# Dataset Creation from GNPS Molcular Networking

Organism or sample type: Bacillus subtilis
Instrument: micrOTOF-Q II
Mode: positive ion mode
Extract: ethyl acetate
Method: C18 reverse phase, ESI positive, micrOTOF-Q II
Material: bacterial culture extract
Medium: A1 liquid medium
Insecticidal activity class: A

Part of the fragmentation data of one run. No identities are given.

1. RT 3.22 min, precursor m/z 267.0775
Mass,height
91.0497,483
93.0504,822
94.0385,354
98.0692,693
102.0514,467
103.0522,741
109.9365,258
115.0467,741
120.0548,580
122.0711,338
124.0229,306
132.0593,758
133.1003,838
136.0579,999
137.0480,790
138.0608,387
142.0654,435
147.0532,805
151.0743,628
252.0570,516
264.9717,322
265.1272,644

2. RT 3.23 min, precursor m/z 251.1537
Mass,height
93.0402,177
95.0553,45
96.0547,64
107.0543,96
108.0440,80
110.0719,999
111.0696,112
112.0127,29
119.0634,57
120.0431,46
121.0329,34
122.1308,28
123.0780,31
125.0457,42
134.0714,35
136.0572,52
151.0913,29
162.0746,28
178.1315,31
229.1101,34
249.1287,37
251.1532,101

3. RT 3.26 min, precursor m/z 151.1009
Mass,height
95.0521,231
97.0080,400
104.0480,431
105.0603,999
106.0653,379
109.0493,463
110.0524,315
133.0650,368

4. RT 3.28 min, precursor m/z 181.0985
Mass,height
91.0526,130
93.0647,371
95.9340,71
103.0144,103
105.0344,233
107.0334,138
108.0417,178
108.1024,186
109.0364,182
109.8529,36
110.0567,999
117.9774,107
118.0651,122
119.0504,166
121.0379,166
121.9548,47
122.0603,359
122.8546,32
124.0763,170
125.0822,162
129.8985,39
181.1015,134

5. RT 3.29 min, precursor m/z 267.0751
Mass,height
91.0500,442
93.9650,159
94.0633,424
96.0383,999
99.0740,274
110.0461,283
111.0212,230
115.0494,336
119.0265,300
122.0691,362
123.0791,981
124.0709,416
125.8864,371
127.9848,168
133.0440,371
135.0859,380
137.0645,442
138.8947,159
154.0313,274
208.1351,318
265.1034,336

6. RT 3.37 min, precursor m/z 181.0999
Mass,height
93.0385,109
94.9919,98
95.0580,98
97.9660,109
103.0447,114
103.9034,50
104.0455,91
105.0431,84
106.0647,96
109.0047,116
109.0690,89
110.0576,999
111.0643,150
112.0498,61
119.0924,130
120.0473,107
123.0876,25
124.0669,68
125.0748,205
136.0703,84
150.0800,98
165.0418,109

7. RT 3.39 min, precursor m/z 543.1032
Mass,height
121.0565,129
145.0459,126
267.0774,615
268.0870,301
283.0410,182
284.0722,129
296.1043,999
297.1165,711
298.1364,377
299.0534,417
300.1177,197
301.1385,395
302.1182,142
317.0409,263
341.2701,126
359.0323,180
403.1725,162
479.1029,134
480.0915,159
496.1148,129
511.1255,152
543.1053,564

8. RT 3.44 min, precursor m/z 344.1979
Mass,height
100.1091,999
101.1099,116
109.0889,36
112.0157,39
114.0588,71
124.0668,64
125.0733,148
126.0250,41
136.0615,35
144.0485,47
153.0712,34
260.0946,37
266.0948,43
278.0487,48
281.0828,42
281.1810,42
282.1630,53
299.0002,33
301.1049,33
313.0763,36
317.0176,65
340.0378,41

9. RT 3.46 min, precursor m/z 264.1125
Mass,height
95.0458,441
97.0025,441
99.0446,623
104.0381,662
106.0631,610
107.0575,844
110.0503,143
113.0410,480
118.0607,363
120.0493,636
121.0557,584
123.0384,623
134.0523,999
135.0583,350
135.9075,130
138.0896,675
156.0877,156
167.0944,467
181.1116,130
193.9628,130
262.1304,454

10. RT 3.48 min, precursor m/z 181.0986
Mass,height
94.0600,480
95.8569,157
96.0377,372
104.0476,333
105.0496,999
108.0563,333
110.0569,676
118.0720,450
121.0707,529
122.0536,519
123.0333,245
131.9989,392
136.0767,343
137.0147,372
146.0891,411
148.0204,343

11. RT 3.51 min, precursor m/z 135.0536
Mass,height
78.8022,200
110.8156,485
121.0457,999

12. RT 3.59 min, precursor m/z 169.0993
Mass,height
92.0554,378
95.0620,344
96.0447,999
97.0404,260
106.0638,831
109.0555,680
119.0602,294
123.1123,151
137.0479,302
141.0761,395
150.0842,386
151.1012,453
152.8454,67
